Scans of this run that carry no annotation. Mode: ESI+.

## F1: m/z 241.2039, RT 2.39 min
76.0945, 100%; 91.1132, 80%; 90.1099, 65%; 75.0911, 57%; 241.2040, 22%; 194.1951, 10%; 137.1187, 8%; 138.1220, 7%

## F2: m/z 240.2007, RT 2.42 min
121.0874, 100%; 91.1132, 77%; 90.1099, 33%; 75.0911, 30%; 76.0944, 24%; 89.1066, 12%; 89.0598, 6%; 90.0631, 4%; 193.1916, 3%

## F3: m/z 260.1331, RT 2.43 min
153.0836, 100%; 154.0869, 50%; 90.0461, 23%; 260.1317, 12%; 89.0427, 11%; 224.1117, 5%; 155.0904, 3%

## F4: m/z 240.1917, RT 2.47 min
121.0873, 100%; 91.1132, 56%; 240.1919, 16%; 75.0911, 5%; 90.1099, 5%; 76.0944, 4%; 89.0597, 4%

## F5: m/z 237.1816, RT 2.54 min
120.0841, 100%; 119.0807, 85%; 90.1099, 57%; 89.1066, 43%; 121.0874, 34%; 237.1817, 30%; 118.0773, 23%; 91.1132, 20%; 88.1032, 10%; 219.1136, 7%

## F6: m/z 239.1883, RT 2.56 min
121.0873, 100%; 120.0841, 84%; 91.1132, 54%; 90.1099, 44%; 239.1886, 27%

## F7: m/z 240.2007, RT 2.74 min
75.0911, 100%; 76.0944, 82%; 121.0874, 14%; 240.1995, 13%; 91.1133, 10%; 137.1187, 7%; 90.1099, 5%; 136.1154, 3%

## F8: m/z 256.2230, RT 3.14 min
91.1132, 100%; 90.1099, 70%; 256.2227, 10%; 209.2141, 3%; 138.1220, 3%

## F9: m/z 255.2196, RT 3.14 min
90.1099, 100%; 91.1132, 62%; 89.1066, 30%; 255.2198, 12%; 137.1187, 4%; 208.2109, 3%

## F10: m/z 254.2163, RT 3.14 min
90.1099, 100%; 89.1066, 69%; 91.1132, 40%; 254.2137, 14%; 88.1032, 12%; 136.1155, 4%; 207.2075, 4%; 137.1187, 3%

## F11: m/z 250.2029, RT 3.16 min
88.1032, 100%; 89.1066, 70%; 87.0999, 57%; 232.0963, 21%; 90.1099, 20%; 86.0966, 17%; 250.2032, 13%; 232.1331, 9%; 204.1013, 9%; 204.1978, 4%; 190.0856, 4%; 208.1325, 3%; 232.0606, 3%; 186.1281, 3%

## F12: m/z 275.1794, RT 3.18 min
120.0841, 100%; 127.1043, 99%; 121.0874, 84%; 126.1009, 60%; 275.1788, 50%; 128.1076, 31%; 119.0806, 27%; 233.1292, 6%; 257.0914, 5%; 257.1291, 5%

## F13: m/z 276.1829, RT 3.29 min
121.0874, 100%; 127.1043, 74%; 128.1076, 56%; 120.0841, 55%; 241.1074, 7%; 223.0966, 5%; 258.1476, 4%; 156.0655, 3%; 223.1331, 3%; 195.1015, 3%

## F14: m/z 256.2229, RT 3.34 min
91.1132, 100%; 90.1099, 72%; 256.2228, 13%; 209.2141, 6%; 137.1187, 5%; 138.1220, 5%

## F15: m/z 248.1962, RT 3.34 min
87.0999, 100%; 88.1032, 80%; 86.0965, 55%; 248.1933, 25%; 89.1065, 21%; 202.1904, 8%; 134.1087, 6%; 213.0757, 5%; 133.1054, 5%; 230.1342, 4%; 181.0492, 4%; 230.1146, 3%

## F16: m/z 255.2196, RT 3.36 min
90.1099, 100%; 91.1132, 65%; 89.1066, 30%; 255.2196, 14%; 137.1187, 6%; 208.2107, 6%; 138.1219, 3%

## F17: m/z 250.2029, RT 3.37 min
88.1032, 100%; 89.1066, 70%; 87.0999, 57%; 90.1099, 23%; 250.2040, 16%; 86.0966, 15%; 125.0056, 14%; 205.0432, 12%; 204.1974, 6%; 134.1085, 5%; 135.1119, 5%; 203.1941, 5%; 232.0959, 5%; 124.0869, 3%

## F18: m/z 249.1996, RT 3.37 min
88.1032, 100%; 87.0999, 80%; 89.1066, 48%; 86.0966, 33%; 249.1998, 25%; 203.1939, 9%; 231.1159, 9%; 90.1100, 7%; 204.1019, 6%; 134.1083, 5%; 231.1508, 5%; 133.1058, 5%; 135.1118, 4%; 202.1910, 4%; 232.0961, 3%

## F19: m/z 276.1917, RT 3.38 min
75.0912, 100%; 276.1944, 79%; 76.0945, 73%; 121.0875, 71%; 127.1043, 67%; 128.1077, 49%; 120.0841, 43%; 173.1098, 18%; 174.1134, 13%; 126.1010, 12%; 172.1066, 10%; 241.1075, 6%; 125.0977, 5%; 232.1333, 5%; 258.1498, 4%; 258.1126, 3%; 195.1016, 3%

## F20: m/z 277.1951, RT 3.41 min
121.0874, 100%; 128.1076, 93%; 76.0945, 28%; 277.1934, 27%; 75.0911, 22%; 259.1081, 9%; 231.1151, 8%; 259.1447, 8%; 127.1043, 5%; 174.1127, 4%; 173.1104, 4%

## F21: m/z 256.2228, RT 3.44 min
91.1132, 100%; 90.1099, 70%; 256.2248, 13%

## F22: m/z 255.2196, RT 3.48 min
90.1099, 100%; 91.1132, 66%; 89.1066, 31%; 255.2195, 13%

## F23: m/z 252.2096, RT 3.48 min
89.1066, 100%; 88.1032, 65%; 90.1099, 59%; 87.0999, 16%; 91.1133, 14%; 205.1555, 5%; 234.1114, 5%; 234.0757, 4%; 190.0864, 3%; 136.1153, 3%

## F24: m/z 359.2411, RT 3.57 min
91.1132, 100%; 194.1313, 58%; 121.0874, 52%; 210.2175, 44%; 193.1279, 37%; 195.1343, 21%; 76.0944, 17%; 239.2159, 16%; 223.1297, 14%; 90.1098, 14%; 75.0911, 12%; 209.1497, 10%; 222.1262, 9%; 324.1132, 9%; 277.1069, 8%; 208.1472, 8%; 148.1066, 7%; 217.0857, 7%; 296.1168, 6%; 189.0908, 6%; 342.1224, 6%; 132.1035, 6%; 249.1121, 5%; 137.1191, 5%; 295.1201, 5%; 176.1200, 5%; 323.1122, 5%; 231.1017, 5%; 259.0956, 5%; 306.1045, 5%; 341.1511, 5%; 177.0906, 5%; 99.0441, 5%; 179.0702, 5%; 151.0754, 4%; 109.0648, 4%

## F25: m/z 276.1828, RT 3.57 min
121.0874, 100%; 127.1043, 79%; 128.1076, 62%; 120.0841, 59%; 241.1073, 8%; 223.0969, 4%; 181.0860, 4%; 213.1119, 3%

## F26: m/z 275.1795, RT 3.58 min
120.0841, 100%; 127.1043, 88%; 121.0874, 85%; 275.1795, 70%; 126.1009, 54%; 128.1076, 35%; 119.0806, 26%; 257.1286, 22%; 257.0916, 8%; 230.1174, 3%; 231.1493, 3%; 151.0759, 3%

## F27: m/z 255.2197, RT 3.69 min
90.1099, 100%; 91.1133, 67%; 89.1066, 31%; 255.2191, 15%; 137.1187, 4%; 237.1102, 3%; 191.1067, 3%

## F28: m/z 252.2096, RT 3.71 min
89.1066, 100%; 88.1032, 61%; 90.1099, 59%; 234.1124, 50%; 206.1176, 15%; 91.1133, 13%; 234.0770, 12%; 87.0999, 11%; 234.0408, 8%; 191.1196, 8%; 234.1473, 8%; 224.1291, 7%; 206.0808, 7%; 192.1005, 6%; 192.0646, 6%; 188.1059, 6%; 216.1026, 5%; 136.0758, 5%; 107.0856, 5%; 234.1856, 5%; 164.1068, 4%; 136.1153, 4%; 134.0996, 4%; 124.0756, 4%; 190.0862, 4%; 137.1187, 4%; 135.1115, 4%; 162.0909, 3%; 137.0962, 3%; 135.0802, 3%; 176.0703, 3%

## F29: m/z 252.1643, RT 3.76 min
134.0996, 100%; 90.1099, 80%; 135.1030, 52%; 205.1554, 52%; 91.1132, 44%; 137.1187, 38%; 133.0962, 36%; 87.0546, 35%; 252.1631, 31%; 89.1066, 30%; 88.0579, 25%; 136.1154, 19%; 138.1220, 14%; 234.1124, 14%; 206.1582, 12%; 234.0759, 10%; 86.0512, 8%; 234.1515, 8%; 206.0812, 5%; 206.1175, 5%; 138.0911, 5%; 188.0705, 4%; 146.0825, 4%; 216.0653, 4%; 178.0854, 3%

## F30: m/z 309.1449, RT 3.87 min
309.1428, 100%; 292.1182, 88%; 246.1126, 86%; 218.1177, 56%; 291.1317, 37%; 274.1069, 22%; 147.1170, 21%; 245.1270, 15%; 203.1060, 14%; 175.1115, 14%; 201.0908, 14%; 277.1181, 12%; 263.1336, 12%; 173.0964, 11%; 264.1229, 11%; 291.0936, 10%; 137.0600, 9%; 145.1014, 9%; 217.1210, 9%; 157.1009, 9%; 291.1703, 9%; 119.0858, 8%; 105.0700, 8%; 217.0839, 8%; 138.0911, 8%; 273.1160, 8%; 138.0548, 8%; 133.1011, 8%; 147.0807, 7%; 189.0894, 7%; 220.1336, 7%; 109.0649, 7%; 175.0755, 7%; 124.0757, 7%; 159.0804, 7%; 161.0961, 7%

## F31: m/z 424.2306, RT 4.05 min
127.1043, 100%; 126.1009, 69%; 128.1077, 40%; 307.1689, 16%; 125.0976, 15%; 152.0739, 12%; 306.1665, 11%; 153.0774, 8%; 389.1186, 6%; 407.1293, 5%; 406.1539, 4%; 308.1732, 4%; 361.1285, 4%; 151.0712, 4%; 360.1473, 3%; 389.1620, 3%; 343.1183, 3%; 90.1099, 3%

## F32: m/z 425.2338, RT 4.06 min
127.1043, 100%; 128.1077, 67%; 126.1009, 36%; 307.1689, 14%; 308.1729, 11%; 407.1319, 10%; 153.0772, 10%; 389.1191, 9%; 361.1295, 9%; 152.0736, 9%; 343.1180, 6%; 315.1233, 6%; 269.1173, 5%; 407.1783, 5%; 297.1116, 5%; 255.1023, 4%; 253.1223, 4%; 173.0961, 4%; 301.1074, 4%; 241.1228, 4%; 379.1397, 4%; 425.2291, 4%; 343.1562, 4%; 287.1281, 4%; 390.1601, 4%; 347.1133, 4%; 271.1328, 4%; 83.0493, 4%; 325.1441, 4%; 389.1631, 4%; 361.1659, 4%; 255.1380, 4%; 245.1175, 3%; 119.0854, 3%; 273.1123, 3%; 211.1122, 3%

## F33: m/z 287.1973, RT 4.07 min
89.1066, 100%; 88.1032, 85%; 90.1099, 45%; 87.0999, 31%; 91.1132, 9%; 171.1034, 7%; 170.0996, 7%; 86.0965, 6%; 124.0941, 5%; 172.1064, 4%; 223.0968, 4%; 125.0974, 4%; 163.0753, 3%; 123.0909, 3%; 181.0858, 3%

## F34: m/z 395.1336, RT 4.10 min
395.1288, 100%; 211.1481, 51%; 377.1198, 45%; 331.1187, 43%; 313.1071, 31%; 349.1252, 30%; 359.1548, 29%; 303.1241, 25%; 359.1078, 25%; 377.1662, 25%; 89.1064, 25%; 243.1021, 24%; 313.1434, 23%; 171.1164, 23%; 183.1166, 23%; 331.1544, 23%; 267.1371, 21%; 145.1010, 21%; 257.1168, 21%; 341.1386, 20%; 285.1123, 20%; 239.1064, 20%; 271.0967, 19%; 201.0912, 18%; 173.0966, 18%; 269.1178, 18%; 259.1520, 18%; 243.1382, 18%; 211.1118, 17%; 199.1121, 17%; 229.0858, 17%; 241.1222, 17%; 185.0963, 17%; 203.1067, 16%; 213.1638, 16%; 88.1032, 16%

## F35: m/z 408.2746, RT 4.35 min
408.2780, 100%; 278.2116, 78%; 390.2649, 51%; 372.2540, 25%; 126.0913, 9%; 391.1421, 6%; 152.1070, 5%; 373.1276, 5%; 390.1596, 5%; 153.1158, 5%; 113.0840, 4%; 390.1221, 3%; 344.1552, 3%; 372.1500, 3%; 260.2026, 3%; 328.2664, 3%; 95.0495, 3%; 220.1704, 3%; 91.1134, 3%

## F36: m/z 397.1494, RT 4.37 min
397.1441, 100%; 333.1340, 66%; 379.1375, 56%; 361.1289, 55%; 315.1232, 50%; 273.1121, 47%; 287.1281, 41%; 319.1187, 35%; 343.1179, 34%; 241.1235, 34%; 227.1064, 33%; 213.0913, 31%; 351.1459, 29%; 305.1388, 28%; 215.1072, 27%; 362.1280, 27%; 243.1395, 27%; 245.1159, 26%; 269.1168, 26%; 173.0965, 26%; 189.0910, 26%; 380.1346, 25%; 199.1117, 25%; 229.1230, 25%; 297.1113, 24%; 201.0910, 23%; 271.1322, 22%; 109.0650, 22%; 217.0861, 22%; 187.1117, 22%; 201.1271, 21%; 177.0906, 21%; 157.1012, 21%; 289.1436, 21%; 171.1172, 20%; 145.1013, 20%

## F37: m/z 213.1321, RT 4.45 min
138.0920, 100%; 213.1322, 66%; 76.0477, 21%; 139.0953, 11%

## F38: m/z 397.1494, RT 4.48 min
397.1455, 100%; 333.1337, 57%; 379.1377, 55%; 361.1264, 49%; 315.1230, 49%; 287.1279, 43%; 91.1133, 33%; 351.1450, 29%; 273.1122, 28%; 90.1098, 26%; 269.1172, 25%; 241.1221, 24%; 171.1171, 23%; 195.1701, 23%; 245.1175, 23%; 227.1066, 23%; 301.1079, 23%; 259.0963, 22%; 255.1020, 22%; 380.1386, 20%; 175.1137, 20%; 199.1119, 20%; 315.1580, 20%; 215.1070, 20%; 229.1225, 20%; 362.1271, 20%; 337.1315, 20%; 319.1190, 20%; 297.1120, 19%; 203.1067, 19%; 219.1020, 19%; 291.1236, 19%; 343.1172, 18%; 173.0957, 18%; 243.1385, 18%; 305.1393, 17%

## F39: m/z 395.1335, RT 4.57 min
395.1308, 100%; 377.1653, 41%; 313.1436, 30%; 331.1172, 29%; 377.1234, 27%; 359.1512, 26%; 331.1541, 24%; 257.1169, 23%; 285.1123, 20%; 349.1280, 20%; 359.1101, 17%; 303.1237, 17%; 271.1328, 17%; 173.0960, 16%; 243.1022, 15%; 341.1378, 15%; 295.1327, 15%; 157.1020, 15%; 243.1377, 14%; 199.1116, 14%; 201.0909, 14%; 227.1064, 14%; 229.1226, 13%; 313.1065, 13%; 121.0873, 13%; 161.0956, 13%; 285.1486, 13%; 215.1063, 13%; 133.0647, 12%; 349.1661, 12%; 299.1280, 12%; 378.1564, 12%; 267.1371, 12%; 241.1227, 12%; 289.1071, 12%; 287.1284, 12%

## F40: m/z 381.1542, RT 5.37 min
381.1521, 100%; 317.1384, 44%; 363.1412, 39%; 345.1332, 34%; 335.1486, 31%; 271.1330, 28%; 299.1280, 26%; 257.1174, 22%; 171.1169, 20%; 363.1868, 20%; 243.1376, 20%; 229.1223, 19%; 289.1435, 19%; 299.1638, 19%; 317.1749, 19%; 345.1700, 18%; 275.1279, 16%; 157.1014, 16%; 215.1070, 16%; 213.1280, 15%; 199.1120, 15%; 109.0650, 14%; 321.1344, 14%; 257.1545, 14%; 303.1229, 14%; 255.1390, 14%; 123.0805, 13%; 107.0855, 13%; 245.1537, 13%; 273.1484, 13%; 327.1592, 13%; 227.1433, 12%; 225.1272, 12%; 364.1447, 12%; 203.1066, 12%; 143.0856, 12%

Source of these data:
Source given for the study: environmental samples
MS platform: Q Exactive
Study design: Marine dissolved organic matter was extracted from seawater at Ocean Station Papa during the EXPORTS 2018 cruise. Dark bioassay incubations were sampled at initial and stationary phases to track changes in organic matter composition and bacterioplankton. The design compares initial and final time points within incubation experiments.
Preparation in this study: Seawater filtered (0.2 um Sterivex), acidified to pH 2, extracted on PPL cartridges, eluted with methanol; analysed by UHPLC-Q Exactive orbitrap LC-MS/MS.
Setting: dark incubation experiment
Extract: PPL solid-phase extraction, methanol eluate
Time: initial
Material: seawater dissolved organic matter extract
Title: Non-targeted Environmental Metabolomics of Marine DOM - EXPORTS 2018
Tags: Metabolomics, DOM, Marine DOM, Phytoplankton
Repository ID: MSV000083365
